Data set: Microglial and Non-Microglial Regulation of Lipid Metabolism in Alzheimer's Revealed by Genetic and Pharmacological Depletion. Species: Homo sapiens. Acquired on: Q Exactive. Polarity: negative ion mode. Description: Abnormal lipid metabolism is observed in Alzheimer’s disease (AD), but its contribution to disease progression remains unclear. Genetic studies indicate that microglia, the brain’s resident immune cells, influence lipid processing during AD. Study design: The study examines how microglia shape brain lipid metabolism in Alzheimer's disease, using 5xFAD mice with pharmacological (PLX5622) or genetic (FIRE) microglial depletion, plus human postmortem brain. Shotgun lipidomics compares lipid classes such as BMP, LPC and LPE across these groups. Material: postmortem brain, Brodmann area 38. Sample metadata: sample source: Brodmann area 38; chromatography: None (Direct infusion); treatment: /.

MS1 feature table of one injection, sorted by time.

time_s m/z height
45 776.501 6.5e4
45 835.568 5.5e4
45 854.546 6.9e4
45 606.335 6.6e4
46 844.541 7.8e4
46 672.382 7.7e4
46 856.503 7.6e4
46 646.366 7.1e4
46 741.378 6.2e4
46 745.515 6.1e4
46 564.275 6.1e4
46 574.309 6.1e4
46 641.344 5.8e4
46 718.460 5.7e4
47 995.472 7.6e4
47 857.460 7.6e4
47 933.527 6.8e4
47 754.568 6.6e4
47 683.495 6.5e4
47 632.351 6.3e4
47 717.465 7.3e4
47 897.487 4.8e4
48 620.351 7.0e4
48 578.340 5.6e4
48 893.531 7.3e4
48 805.495 7.0e4
48 746.382 6.6e4
48 773.486 6.5e4
48 580.320 6.4e4
48 753.985 6.3e4
49 828.569 7.5e4
49 586.346 7.4e4
49 617.365 6.1e4
49 880.602 5.7e4
49 915.516 5.5e4
49 692.936 7.8e4
49 792.929 7.6e4
50 766.509 7.8e4
51 608.315 6.4e4
51 647.611 5.8e4
52 718.460 7.3e4
52 732.476 7.5e4
52 831.531 7.2e4
52 931.629 7.1e4
52 736.434 6.3e4
53 807.544 7.3e4
53 843.531 6.4e4
53 813.576 5.3e4
53 777.520 7.5e4
53 738.954 7.1e4
53 951.527 7.0e4
53 844.540 6.6e4
53 871.564 6.5e4
53 696.600 5.6e4
54 716.408 6.5e4
54 775.929 5.7e4
54 688.376 7.7e4
54 880.527 7.0e4
54 779.536 6.5e4
55 780.548 7.2e4
55 849.504 6.5e4
55 933.527 6.4e4
55 936.930 7.2e4
56 844.556 6.3e4
56 919.665 6.3e4
56 918.490 5.7e4
56 634.330 7.8e4
56 804.532 7.3e4
56 888.661 5.9e4
57 842.511 7.8e4
57 930.526 6.5e4
57 616.357 6.4e4
57 626.945 6.3e4
58 701.989 6.9e4
58 847.637 7.7e4
58 620.351 7.1e4
58 896.485 6.6e4
59 944.504 6.2e4
59 759.973 5.6e4
59 863.650 7.7e4
59 726.939 7.6e4
59 783.493 6.0e4
60 856.563 7.7e4
60 762.515 7.6e4
60 852.529 5.9e4
62 738.954 7.4e4
62 647.612 7.2e4
63 588.488 7.4e4
63 857.460 6.7e4
63 922.648 7.7e4
63 835.568 7.5e4
63 861.634 7.3e4
63 743.536 7.0e4
63 729.010 6.3e4
63 919.665 6.2e4
63 643.428 5.6e4
64 581.366 7.8e4
64 752.551 7.5e4
64 624.948 7.1e4
64 736.434 6.9e4
64 729.557 6.9e4
64 831.531 6.3e4
64 826.481 6.2e4
64 683.496 6.2e4
64 750.476 7.7e4
64 906.491 7.1e4
64 844.540 6.8e4
64 776.429 5.7e4
64 804.532 5.6e4
65 805.551 7.9e4
65 675.937 6.6e4
65 652.341 6.6e4
65 559.468 6.6e4
65 942.919 6.2e4
65 813.577 5.9e4
65 809.663 5.9e4
65 808.563 7.4e4
65 901.518 6.3e4
65 932.468 6.0e4
65 608.315 5.9e4
65 563.499 5.9e4
66 976.776 7.8e4
67 580.358 5.3e4
70 572.476 7.7e4
70 805.495 6.6e4
70 843.531 6.6e4
70 731.498 5.8e4
70 879.493 7.3e4
70 745.551 7.3e4
70 780.548 6.0e4
70 660.382 5.0e4
71 626.945 7.6e4
71 951.527 7.3e4
71 585.483 7.1e4
71 752.553 6.6e4
71 715.501 7.4e4
71 839.590 5.6e4
73 753.483 7.6e4
73 582.278 7.2e4
73 938.825 7.1e4
73 726.365 6.8e4
73 760.542 5.3e4
74 683.496 7.2e4
74 630.535 6.9e4
74 717.464 5.7e4
74 783.494 6.5e4
74 834.942 6.1e4
75 934.934 7.4e4
76 751.521 6.1e4
76 652.341 6.1e4
76 901.518 4.8e4
77 802.514 5.9e4
77 754.568 7.3e4
77 766.509 5.8e4
78 725.932 6.4e4
78 970.930 6.3e4
78 578.341 4.4e4
79 572.476 7.0e4
79 847.636 5.5e4
80 709.365 6.1e4
81 715.500 7.3e4
81 912.516 6.1e4
81 660.547 6.1e4
81 664.341 6.0e4
81 652.341 7.7e4
81 643.428 5.4e4
82 787.847 6.6e4
82 918.490 6.0e4
82 576.949 7.8e4
82 804.532 7.5e4
82 650.361 6.4e4
82 741.011 5.5e4
82 906.491 5.3e4
82 690.393 4.7e4
83 602.341 7.6e4
83 641.344 7.0e4
83 658.403 6.9e4
83 743.536 6.9e4
83 646.366 6.1e4
83 741.377 6.0e4
83 824.571 5.9e4
83 566.437 5.1e4
83 934.934 7.5e4
84 854.547 6.1e4
84 880.600 5.6e4
85 827.450 6.8e4
85 648.382 6.5e4
85 879.493 7.1e4
85 828.569 6.9e4
85 700.478 6.8e4
85 578.341 5.6e4
86 842.926 6.3e4
86 688.376 5.3e4
87 838.585 7.6e4
87 848.630 5.2e4
88 853.839 7.1e4
89 766.509 7.8e4
89 616.357 7.3e4
89 698.464 6.9e4
89 834.941 6.8e4
89 798.557 6.4e4
89 702.392 5.9e4
89 632.350 5.8e4
90 759.511 7.2e4
90 701.990 5.6e4
91 726.365 5.4e4
91 762.515 7.2e4
91 810.938 6.5e4
91 842.543 5.1e4
92 770.564 7.5e4
92 700.981 7.3e4
92 560.330 6.7e4
92 855.514 6.6e4
92 903.598 5.9e4
92 864.531 5.1e4
92 790.932 7.0e4
92 665.434 6.4e4
92 942.919 5.9e4
92 919.664 5.5e4
92 750.476 5.1e4
93 805.535 5.6e4
93 861.634 5.5e4
93 839.590 5.4e4
94 893.530 6.9e4
94 729.557 6.3e4
94 582.278 6.2e4
94 652.341 7.1e4
95 944.505 7.7e4
95 844.541 7.6e4
95 736.399 6.2e4
95 595.883 5.5e4
95 580.958 7.5e4
95 581.948 7.4e4
95 741.010 6.8e4
95 664.341 6.5e4
95 759.494 6.4e4
95 995.472 6.3e4
98 752.976 7.7e4
98 810.938 7.1e4
98 943.795 7.7e4
98 690.392 7.1e4
98 572.476 6.9e4
98 912.516 6.6e4
98 753.986 6.5e4
98 780.548 6.5e4
98 827.557 6.5e4
98 798.558 6.1e4
99 875.604 7.8e4
99 745.551 7.7e4
99 570.336 7.3e4
99 650.361 6.6e4
99 585.483 6.6e4
99 716.408 6.5e4
99 688.376 5.8e4
99 968.935 7.6e4
99 960.927 7.0e4
99 700.494 6.3e4
99 813.576 6.3e4
99 646.366 5.7e4
100 616.357 7.6e4
100 607.380 7.0e4
100 701.989 6.5e4
100 632.351 7.2e4
101 698.464 7.5e4
101 724.444 5.5e4
103 807.567 7.5e4
103 665.434 7.1e4
103 754.423 7.0e4
103 855.495 6.9e4
103 617.867 6.5e4
103 817.529 6.4e4
103 919.537 6.2e4
103 581.365 6.0e4
103 777.504 5.6e4
103 680.951 5.0e4
104 856.562 7.6e4
104 634.331 7.3e4
104 675.935 6.7e4
104 648.382 5.5e4
104 787.848 7.0e4
104 893.529 6.7e4
104 563.518 5.5e4
105 922.647 5.3e4
106 820.528 6.3e4
107 753.483 6.1e4
107 995.472 7.6e4
107 857.460 6.0e4
107 935.660 5.8e4
107 804.531 5.5e4
108 805.551 7.4e4
108 901.516 4.9e4
108 912.516 6.9e4
109 616.357 7.6e4
109 564.275 5.9e4
110 754.489 5.3e4
110 942.920 7.2e4
110 702.393 6.7e4
110 828.569 6.6e4
110 586.345 6.4e4
110 852.496 5.8e4
111 770.946 7.0e4
111 762.514 6.9e4
111 854.576 7.3e4
112 852.529 6.1e4
112 776.429 5.9e4
112 715.500 5.8e4
112 763.397 5.3e4
113 844.540 7.4e4
113 698.464 7.0e4
113 665.434 7.8e4
113 885.495 7.7e4
113 629.541 7.5e4
113 849.504 6.9e4
113 827.450 6.8e4
113 578.341 5.3e4
114 879.493 7.6e4
114 580.320 6.8e4
114 905.510 5.8e4
114 701.989 7.8e4
114 752.552 7.6e4
114 582.278 7.5e4
114 922.647 7.5e4
114 718.460 7.4e4
114 752.976 7.0e4
115 944.505 7.8e4
115 746.382 7.5e4
115 805.551 7.0e4
115 935.660 6.9e4
116 787.848 7.6e4
116 973.829 7.3e4
116 896.485 7.0e4
116 798.558 6.1e4
116 724.426 5.5e4
116 567.431 5.3e4
117 552.268 6.3e4
117 775.928 5.7e4
117 723.451 4.9e4
117 995.472 7.1e4
118 730.981 5.7e4
118 842.544 5.3e4
119 564.275 7.1e4
119 918.490 5.3e4
119 752.552 6.8e4
119 567.530 5.8e4
119 753.482 5.7e4
119 702.392 5.6e4
119 581.948 5.6e4
120 879.493 6.0e4
120 668.957 5.5e4
120 838.586 7.6e4
120 854.547 7.5e4
121 871.546 6.6e4
121 804.532 5.5e4
121 716.408 6.6e4
122 573.325 5.3e4
123 870.505 7.6e4
123 752.474 6.9e4
123 629.541 6.9e4
123 889.555 6.4e4
123 643.428 7.3e4
123 783.531 6.4e4
123 680.951 6.4e4
124 820.528 7.5e4
124 960.927 7.0e4
124 676.943 5.2e4
124 976.777 4.7e4
125 776.516 7.7e4
125 580.958 7.5e4
125 842.510 7.2e4
125 807.567 6.4e4
126 675.935 6.7e4
126 625.939 6.4e4
126 552.268 6.1e4
126 582.278 6.0e4
126 706.387 6.4e4
126 563.518 6.2e4
126 709.364 5.8e4
126 570.335 5.8e4
127 592.860 7.8e4
127 701.989 6.8e4
127 885.587 7.6e4
127 746.382 7.3e4
127 860.584 7.1e4
127 731.499 7.0e4
127 585.483 6.4e4
127 857.461 6.0e4
127 935.660 6.0e4
127 559.467 5.8e4
128 717.465 5.8e4
129 885.495 7.6e4
129 664.341 5.8e4
129 836.936 7.4e4
129 624.948 7.4e4
129 768.387 5.7e4
130 932.468 5.1e4
130 821.849 5.2e4
131 683.495 6.1e4
131 942.919 5.8e4
131 560.450 4.9e4
131 805.495 4.6e4
